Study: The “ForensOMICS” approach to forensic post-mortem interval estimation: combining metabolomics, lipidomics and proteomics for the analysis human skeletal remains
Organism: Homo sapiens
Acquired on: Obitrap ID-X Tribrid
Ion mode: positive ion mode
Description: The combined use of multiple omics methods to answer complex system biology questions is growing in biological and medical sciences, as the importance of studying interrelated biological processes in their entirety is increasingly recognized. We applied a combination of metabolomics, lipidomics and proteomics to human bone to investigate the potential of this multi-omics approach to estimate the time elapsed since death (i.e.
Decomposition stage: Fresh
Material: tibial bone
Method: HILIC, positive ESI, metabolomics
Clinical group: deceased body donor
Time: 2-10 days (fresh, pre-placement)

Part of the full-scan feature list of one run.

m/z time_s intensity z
757.034 411 7.8e4 -
985.448 411 7.2e4 -
430.264 411 6.8e4 -
274.273 411 6.8e4 -
612.425 411 6.4e4 3
272.123 411 6.3e4 -
422.384 411 6.3e4 -
695.509 411 6.3e4 -
946.151 411 6.1e4 -
143.118 411 6.0e4 -
614.482 411 6.0e4 -
474.290 411 5.9e4 -
613.329 411 5.7e4 -
568.308 411 5.7e4 -
469.240 411 5.7e4 -
305.303 411 5.6e4 -
214.154 412 2.6e5 1
126.091 412 5.4e4 -
127.072 414 1.4e5 -
213.134 415 7.6e4 -
668.982 415 5.7e4 -
173.461 416 2.2e5 -
157.108 416 1.2e5 -
489.806 416 2.3e5 -
399.198 418 8.5e4 -
188.128 418 8.0e4 -
288.166 419 1.8e5 -
203.102 419 9.9e4 -
140.959 419 8.5e4 -
258.928 419 6.7e4 -
735.021 419 5.4e4 -
262.164 420 1.3e5 -
513.818 420 1.1e5 -
223.093 420 5.8e4 -
328.232 421 1.5e5 -
372.259 421 1.2e5 -
284.206 421 9.7e4 -
172.133 421 9.6e4 -
525.266 421 7.7e4 -
504.337 421 6.3e4 -
483.255 421 6.2e4 -
597.750 421 6.0e4 -
848.516 421 5.7e4 -
132.113 421 1.7e5 -
178.143 422 3.8e5 1
629.469 422 5.4e4 -
146.117 423 1.8e5 -
583.074 423 5.6e4 -
312.155 424 1.3e5 -
144.076 424 1.2e5 -
375.224 424 6.6e4 -
352.147 425 7.1e4 -
275.171 426 6.4e4 -
173.462 426 9.8e4 -
554.058 427 7.4e4 -
583.322 427 6.7e4 -
138.054 427 5.9e4 -
217.154 428 9.5e4 -
127.086 428 8.8e4 -
460.311 428 8.8e4 -
226.154 428 8.0e4 -
329.229 428 7.7e4 -
186.956 428 6.1e4 -
619.443 428 5.9e4 -
902.626 428 5.8e4 -
607.762 428 5.5e4 -
668.986 428 5.4e4 -
143.959 428 1.6e5 -
308.887 429 7.6e4 -
134.117 430 1.8e5 -
383.192 430 5.8e4 -
659.314 430 5.7e4 -
369.177 431 8.3e4 -
173.139 432 1.9e5 -
573.298 432 6.7e4 -
570.711 432 3.6e5 1
184.985 432 3.2e5 -
470.811 432 2.4e5 -
306.891 432 1.7e5 -
587.738 432 1.5e5 -
186.980 432 1.3e5 -
427.814 432 1.2e5 -
140.995 432 1.1e5 -
687.638 432 1.1e5 -
301.888 432 8.9e4 -
141.983 432 8.1e4 -
588.722 432 7.8e4 -
568.716 432 6.8e4 -
280.867 432 6.8e4 -
488.821 432 6.3e4 -
183.112 433 5.8e4 -
425.214 434 1.3e5 -
196.144 434 2.1e5 -
141.958 436 7.6e4 -
181.025 436 7.1e4 -
730.455 436 5.8e4 -
346.183 437 6.0e4 -
161.969 437 5.3e4 -
150.077 438 3.3e5 -
173.461 438 2.2e5 -
270.108 438 9.2e4 -
330.165 439 2.2e5 1
283.212 439 6.2e4 -
224.127 440 1.3e5 -
312.155 440 9.9e4 -
880.111 440 9.8e4 -
814.574 440 9.2e4 -
523.669 440 7.7e4 -
270.192 440 6.4e4 -
690.994 440 6.2e4 -
422.384 440 5.8e4 -
636.444 440 5.4e4 -
595.308 441 9.4e4 1
496.251 441 5.9e4 -
572.231 441 1.8e5 -
424.219 442 7.6e4 -
141.077 443 2.9e5 -
115.086 443 2.1e5 -
199.144 443 1.7e5 -
372.259 443 1.3e5 -
187.107 443 1.3e5 -
313.150 443 1.0e5 -
697.439 443 9.9e4 -
836.587 443 9.5e4 -
443.224 443 8.9e4 -
673.495 443 8.6e4 -
160.108 443 8.2e4 -
646.968 443 7.8e4 -
651.483 443 7.8e4 -
441.209 443 7.7e4 -
798.499 443 7.1e4 -
173.103 443 7.0e4 -
506.391 443 6.6e4 -
629.469 443 6.2e4 -
885.447 443 6.1e4 -
488.282 443 6.0e4 -
258.144 443 6.0e4 -
445.790 443 5.8e4 -
358.208 443 5.5e4 -
366.202 445 8.9e4 -
154.097 445 2.2e5 -
295.176 445 1.1e5 -
582.036 445 9.9e4 -
146.117 445 8.2e4 -
680.761 445 6.7e4 -
752.392 445 6.6e4 -
615.344 445 6.6e4 -
508.456 445 6.1e4 -
670.866 445 5.9e4 -
637.113 445 5.6e4 -
670.754 445 5.4e4 -
129.102 446 3.5e5 -
476.213 446 8.0e4 -
570.287 446 7.0e4 -
638.699 447 7.0e4 -
229.165 447 5.9e4 -
665.974 447 5.7e4 -
145.954 447 5.3e4 -
139.987 447 1.7e5 -
123.055 448 1.6e5 -
387.260 448 1.2e5 -
385.244 449 1.0e5 -
483.255 449 7.2e4 -
708.510 449 7.0e4 -
582.290 449 1.0e5 1
160.127 449 5.5e4 -
245.185 450 5.4e4 -
143.117 450 1.3e5 -
270.192 450 8.5e4 -
200.139 451 2.8e5 -
553.019 451 7.6e4 -
721.505 451 6.9e4 1
464.633 451 6.5e4 -
508.993 451 5.9e4 -
496.251 451 5.9e4 -
754.473 451 5.6e4 -
373.244 453 5.7e4 -
274.150 454 1.3e5 -
442.229 454 6.1e4 -
735.295 456 1.1e5 1
285.191 457 9.0e4 -
157.108 457 7.7e4 -
758.370 457 6.1e4 -
463.255 457 5.3e4 -
164.128 457 2.9e5 -
416.285 457 9.7e4 -
363.213 457 6.5e4 -
509.334 458 3.4e5 1
140.081 458 8.0e4 -
152.056 459 2.4e5 -
703.339 459 7.0e4 -
523.669 459 6.3e4 -
145.133 459 5.6e4 -
115.086 461 2.8e5 -
118.086 461 3.2e5 -
284.171 461 1.3e5 -
296.123 461 9.1e4 -
541.272 461 8.7e4 -
155.092 461 7.4e4 -
336.191 461 6.8e4 -
622.439 461 6.0e4 -
705.010 461 5.8e4 -
585.444 461 5.5e4 -
371.204 462 3.9e5 -
358.208 462 3.7e5 1
429.245 462 2.8e5 1
256.176 462 2.1e5 -
367.161 462 1.9e5 1
442.240 462 9.5e4 -
129.102 462 6.0e4 -
295.139 462 5.3e4 -
335.132 462 3.1e5 1
406.169 463 4.0e5 1
603.161 464 7.7e4 1
372.207 464 6.9e4 -
572.231 465 2.9e5 1
315.213 465 5.7e4 -
297.191 465 3.3e5 1
595.307 465 2.4e5 1
210.123 465 1.6e5 -
173.461 465 1.3e5 -
328.161 465 7.1e4 -
594.213 465 6.6e4 -
540.276 465 6.4e4 -
596.376 466 6.2e4 -
173.461 468 9.0e4 -
125.986 468 6.2e4 -
568.734 468 6.2e4 -
141.958 469 6.7e4 -
131.118 470 7.4e4 -
430.265 470 1.1e5 -
288.191 471 1.5e5 -
611.314 471 9.3e4 -
383.192 472 7.7e4 -
258.181 472 6.5e4 -
111.091 472 6.4e4 -
271.176 472 5.4e4 -
230.161 473 8.7e4 -
313.150 474 1.7e5 1
240.134 474 1.1e5 -
230.186 474 3.1e5 1
400.186 475 6.6e4 -
872.074 476 7.7e4 -
336.052 477 2.5e5 -
709.071 477 2.2e5 1
391.053 477 1.8e5 -
395.047 477 8.7e4 -
550.062 477 8.0e4 -
442.059 477 7.2e4 -
340.047 477 4.1e5 -
711.068 477 4.0e5 1
287.043 477 2.8e5 -
283.049 477 2.8e5 -
446.053 477 2.1e5 -
444.056 477 1.9e5 -
342.044 477 1.7e5 -
393.050 477 1.5e5 -
553.057 477 1.4e5 -
499.056 477 1.3e5 -
177.043 477 1.3e5 -
448.050 477 1.3e5 -
179.040 477 1.3e5 -
497.059 477 1.0e5 -
551.061 477 1.0e5 -
719.056 477 9.8e4 -
289.040 477 8.4e4 -
389.056 477 6.4e4 -
605.062 477 5.8e4 1
717.059 478 2.7e5 -
554.056 478 1.9e5 1
552.059 478 1.8e5 -
873.072 478 1.2e5 1
501.053 478 1.0e5 -
876.068 478 6.5e4 1
450.047 478 5.3e4 -
157.108 479 1.3e5 -
601.940 480 1.2e5 -
173.462 480 1.1e5 -
572.431 480 5.9e4 -
816.639 480 5.5e4 -
145.097 481 3.6e5 1
126.055 481 2.4e5 -
712.005 481 1.1e5 -
583.323 481 9.7e4 -
616.457 481 9.1e4 -
638.470 481 8.0e4 -
372.259 481 7.7e4 -
523.000 481 7.7e4 -
775.483 481 7.6e4 1
229.154 481 6.9e4 -
567.026 481 6.8e4 -
601.333 481 6.5e4 -
200.102 481 5.7e4 -
399.198 481 5.4e4 -
813.571 482 7.9e4 2
578.077 482 7.3e4 -
494.811 482 7.1e4 -
731.457 482 5.7e4 -
245.185 482 5.6e4 -
734.018 482 8.6e4 1
129.102 482 6.3e4 -
599.378 482 5.8e4 -
416.285 482 5.6e4 -
140.081 483 1.3e5 -
123.055 483 1.1e5 -
328.232 483 7.7e4 -
778.044 483 6.0e4 -
284.206 483 5.5e4 -
120.080 484 3.2e5 -
112.895 484 1.6e5 -
264.844 484 1.1e5 -
297.132 485 8.2e4 -
497.235 485 1.6e5 1
365.157 485 1.4e5 -
541.261 485 1.3e5 1
280.818 485 1.1e5 -
585.287 485 8.7e4 1
629.313 485 7.5e4 -
282.815 485 6.5e4 -
696.366 485 6.0e4 -
757.997 485 5.7e4 -
233.078 486 9.9e4 -
532.701 486 7.7e4 -
768.461 486 6.7e4 1
534.699 486 6.4e4 -
313.852 486 1.3e5 -
208.013 486 8.9e4 -
724.435 486 8.4e4 2
746.950 486 6.5e4 2
330.213 486 5.4e4 -
603.905 487 6.0e4 -
397.813 487 5.7e4 -
626.691 487 3.4e5 1
460.768 487 3.0e5 1
254.160 487 2.8e5 1
546.727 487 1.2e5 -
442.795 487 1.1e5 -
661.803 487 7.2e4 -
882.571 487 7.1e4 -
577.842 487 6.5e4 2
622.367 487 6.4e4 2
294.843 487 6.0e4 -
673.339 487 5.6e4 -
630.688 487 5.4e4 -
794.613 488 3.2e5 1
710.652 488 3.1e5 1
878.574 488 2.3e5 1
962.535 488 1.8e5 1
409.920 488 1.7e5 -
124.922 488 1.6e5 -
374.808 488 1.2e5 -
636.383 488 8.5e4 2
798.610 488 8.5e4 -
146.105 488 8.4e4 -
702.422 488 8.4e4 -
680.409 488 8.4e4 2
658.396 488 7.8e4 -
714.649 488 7.4e4 -
966.533 488 6.4e4 -
864.598 488 6.0e4 -
422.143 488 6.0e4 -
921.554 488 5.9e4 1
710.419 488 5.7e4 2
925.620 488 5.5e4 -
768.963 488 5.5e4 -
384.188 488 5.4e4 -
570.343 488 5.3e4 2
277.104 489 9.4e4 -
746.449 489 6.9e4 -
592.357 489 6.2e4 2
183.053 489 7.5e4 -
614.370 489 5.9e4 2
526.756 490 1.9e5 -
610.717 490 1.1e5 -
778.639 490 9.6e4 -
946.561 490 5.9e4 -
694.679 490 8.6e4 -
862.600 490 8.4e4 -
528.755 490 8.4e4 -
780.638 490 7.4e4 -
948.560 490 5.4e4 -
612.716 490 5.3e4 -
321.130 491 1.2e5 -
281.008 491 1.0e5 -
268.105 491 8.0e4 -
702.924 491 7.8e4 -
658.898 491 6.0e4 -
725.438 491 5.5e4 -
647.931 491 7.1e4 -
280.105 492 3.9e5 1
188.070 492 2.6e5 1
274.873 492 2.1e5 -
205.097 492 1.7e5 1
691.958 492 8.8e4 -
713.971 492 7.6e4 2
358.834 492 7.0e4 -
735.984 492 6.9e4 -
307.116 492 5.9e4 -
173.459 493 9.1e4 -
510.782 493 6.7e4 -
